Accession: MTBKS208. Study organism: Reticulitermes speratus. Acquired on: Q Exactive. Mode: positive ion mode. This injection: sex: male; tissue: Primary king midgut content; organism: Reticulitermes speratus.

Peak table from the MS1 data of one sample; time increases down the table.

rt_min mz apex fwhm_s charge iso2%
37.25 696.4382 3.4e4 214 - -
37.25 262.0689 2.2e4 65 - -
37.28 802.4898 4.2e4 8 - -
37.28 696.5776 3.9e4 18 - -
37.28 560.5040 3.0e4 40 - -
37.28 558.4886 2.4e4 39 - -
37.28 571.2800 2.4e4 72 - -
37.28 653.4160 2.4e4 16 - -
37.28 804.6389 2.3e4 39 - -
37.32 772.5867 9.2e4 14 1 -
37.32 869.6842 8.6e4 22 - -
37.32 742.6203 5.6e4 16 1 -
37.32 717.5631 4.6e4 24 - -
37.32 775.5478 3.7e4 10 - -
37.32 380.0167 3.3e4 18 - -
37.32 573.4441 3.2e4 8 - -
37.32 764.5528 3.1e4 12 - -
37.32 575.5027 2.9e4 24 - -
37.35 754.6189 9.4e4 12 1 -
37.35 784.6069 7.8e4 12 - -
37.35 638.5723 4.6e4 14 - -
37.35 359.9937 4.4e4 41 - -
37.35 762.6258 4.3e4 28 - -
37.35 763.5493 3.3e4 26 - -
37.35 313.2735 3.2e4 22 - -
37.35 568.5666 3.0e4 8 - -
37.35 276.1210 3.0e4 142 - -
37.35 850.5909 2.4e4 8 - -
37.35 237.1485 2.0e4 74 - -
37.38 846.6160 9.4e4 53 - -
37.38 843.6684 3.5e4 51 - -
37.38 574.5406 2.8e4 8 - -
37.38 373.9009 2.3e4 43 - -
37.42 868.6876 4.0e4 25 - -
37.42 453.2064 3.2e4 115 - -
37.42 906.6743 2.5e4 10 - -
37.42 357.2359 2.4e4 82 - -
37.45 822.6225 9.4e4 10 1 -
37.45 921.6439 5.4e4 50 1 -
37.45 674.6453 3.5e4 10 - -
37.45 310.8407 2.4e4 46 - -
37.45 307.2559 2.2e4 27 - -
37.45 326.9838 2.1e4 25 - -
37.48 901.7181 5.0e4 26 - -
37.48 478.2379 3.4e4 83 - -
37.48 755.5805 2.4e4 16 - -
37.52 339.2890 6.3e4 10 - -
37.52 446.2915 3.4e4 51 - -
37.55 593.4547 8.9e4 13 1 -
37.55 572.5252 7.8e4 11 1 -
37.55 703.4828 6.8e4 9 - -
37.55 601.5187 6.5e4 13 1 -
37.55 337.2734 5.5e4 11 - -
37.55 533.8428 3.4e4 102 - -
37.55 683.5017 3.2e4 9 - -
37.55 780.6346 3.0e4 18 - -
37.55 578.4843 2.2e4 8 - -
37.55 395.0711 2.0e4 11 - -
37.58 619.5292 6.0e4 11 - -
37.58 662.5725 3.7e4 11 - -
37.58 725.4727 3.5e4 11 - -
37.58 299.2580 2.4e4 49 - -
37.58 243.1590 2.1e4 13 - -
37.58 239.2004 2.0e4 15 - -
37.61 709.5009 4.9e4 15 1 -
37.61 255.9440 3.4e4 140 - -
37.61 870.6875 3.3e4 7 - -
37.61 740.4644 2.9e4 46 - -
37.61 304.1920 2.2e4 26 - -
37.61 338.8422 2.1e4 29 - -
37.63 688.5727 6.0e4 10 1 -
37.63 765.6358 2.1e4 9 - -
37.63 465.1445 2.1e4 55 - -
37.63 850.5897 2.0e4 16 - -
37.63 382.8401 2.0e4 53 - -
37.66 269.1746 2.2e4 27 - -
37.70 610.5773 8.4e4 14 1 -
37.70 568.5660 5.6e4 13 1 -
37.70 378.9781 5.3e4 16 - -
37.70 377.0185 3.7e4 46 - -
37.70 751.6259 2.4e4 28 - -
37.70 749.6053 2.3e4 11 - -
37.70 592.5668 2.1e4 9 - -
37.72 763.6217 5.0e4 9 - -
37.72 829.6605 4.1e4 22 - -
37.72 632.5588 3.1e4 30 - -
37.75 803.6361 8.1e4 22 - -
37.75 580.5666 5.9e4 20 1 -
37.75 587.5484 3.9e4 12 - -
37.75 355.2844 2.1e4 40 - -
37.79 603.5230 3.3e4 11 - -
37.79 782.5670 2.9e4 13 - -
37.79 648.5331 2.5e4 16 - -
37.82 772.5854 8.4e4 12 1 26
37.82 350.8924 2.6e4 81 - -
37.82 476.3067 2.4e4 49 - -
37.82 323.9316 2.4e4 117 - -
37.82 295.1496 2.4e4 46 - -
37.85 748.6212 3.8e4 27 - -
37.85 794.5675 3.0e4 8 - -
37.85 757.6389 2.6e4 48 - -
37.85 660.5567 2.4e4 8 - -
37.85 290.9126 2.3e4 61 - -
37.85 718.5679 2.1e4 32 - -
37.88 713.6126 8.6e4 32 - -
37.88 805.6676 3.7e4 8 - -
37.88 304.2336 3.4e4 36 - -
37.88 777.6390 3.3e4 17 - -
37.88 826.5969 3.0e4 7 - -
37.90 733.5377 8.6e4 40 1 -
37.90 714.5882 5.9e4 12 1 -
37.90 768.6335 4.4e4 12 1 -
37.90 735.5167 3.0e4 17 - -
37.90 777.5652 2.7e4 27 - -
37.90 766.6411 2.2e4 16 - -
37.90 793.5923 2.1e4 36 - -
37.93 251.1640 2.3e4 34 - -
37.96 358.9364 2.1e4 36 - -
37.99 629.5121 8.1e4 12 1 -
37.99 750.6249 6.6e4 27 - -
37.99 806.6493 4.0e4 7 1 -
37.99 271.2267 2.4e4 132 - -
38.02 560.4712 8.5e4 9 - -
38.02 792.5838 5.4e4 33 - -
38.05 610.5770 8.0e4 13 1 -
38.05 648.5575 2.5e4 9 - -
38.05 648.5327 2.5e4 9 - -
38.08 573.4437 6.8e4 11 - -
38.08 791.6524 6.8e4 18 1 -
38.08 574.4470 4.2e4 9 - -
38.08 796.6111 2.9e4 15 - -
38.11 812.5808 4.7e4 26 1 -
38.11 768.6572 4.3e4 7 - -
38.11 298.0633 2.1e4 32 - -
38.14 745.5880 3.3e4 34 - -
38.14 714.6166 3.1e4 32 - -
38.14 762.6255 2.8e4 31 - -
38.14 434.8537 2.3e4 88 - -
38.17 574.5562 1.0e5 9 1 -
38.17 791.5825 8.0e4 37 - -
38.17 760.5867 7.6e4 11 - -
38.17 771.6543 7.5e4 32 - -
38.17 779.6512 4.0e4 11 - -
38.17 366.8662 4.0e4 312 - -
38.17 614.5482 3.9e4 8 - -
38.17 660.5240 3.8e4 7 - -
38.17 872.5428 3.5e4 85 - -
38.17 608.4741 2.1e4 9 - -
38.20 452.3221 2.3e4 77 - -
38.20 804.6409 2.2e4 25 - -
38.24 662.5726 6.3e4 13 1 -
38.24 774.5387 5.1e4 13 1 -
38.24 328.0113 5.0e4 171 - -
38.24 626.5361 3.9e4 17 - -
38.24 274.9750 3.3e4 41 - -
38.24 609.3891 2.6e4 56 - -
38.24 225.1485 2.4e4 62 - -
38.24 346.0266 2.4e4 7 - -
38.24 305.2155 2.1e4 28 - -
38.26 683.5021 5.4e4 7 - -
38.26 799.6854 5.0e4 27 - -
38.26 775.6056 4.6e4 32 - -
38.26 790.5130 4.3e4 11 1 -
38.26 772.6609 2.8e4 36 - -
38.26 696.5781 2.5e4 19 - -
38.26 331.9737 2.4e4 35 - -
38.29 629.5118 5.5e4 9 - -
38.29 304.2627 4.1e4 16 - -
38.29 345.9392 2.7e4 63 - -
38.33 854.6712 3.1e4 37 - -
38.33 439.3420 2.2e4 24 - -
38.36 798.6812 8.6e4 30 - -
38.36 338.0090 3.0e4 34 - -
38.36 303.2168 2.5e4 50 - -
38.39 819.6120 7.3e4 27 1 -
38.39 788.5801 7.1e4 12 - -
38.39 530.5149 4.4e4 16 - -
38.39 294.8670 3.5e4 150 - -
38.39 640.5881 2.9e4 8 - -
38.39 339.2893 2.7e4 11 - -
38.39 293.8839 2.6e4 67 - -
38.39 304.1911 2.4e4 30 - -
38.39 285.1540 2.3e4 37 - -
38.39 328.0814 2.0e4 38 - -
38.43 776.6422 4.5e4 42 - -
38.43 507.4752 3.9e4 8 - -
38.43 409.2034 3.4e4 59 - -
38.43 478.2379 3.2e4 43 - -
38.46 864.6054 6.8e4 47 1 -
38.46 770.5467 5.4e4 12 - -
38.46 874.6984 3.3e4 43 1 -
38.46 502.5198 2.7e4 8 - -
38.46 790.6272 2.2e4 15 - -
38.46 270.0679 2.1e4 30 - -
38.50 754.5727 6.6e4 12 1 -
38.50 722.5936 3.3e4 26 - -
38.50 860.3271 2.4e4 8 - -
38.50 239.1641 2.3e4 71 - -
38.50 408.0512 2.3e4 12 - -
38.50 372.1260 2.2e4 37 - -
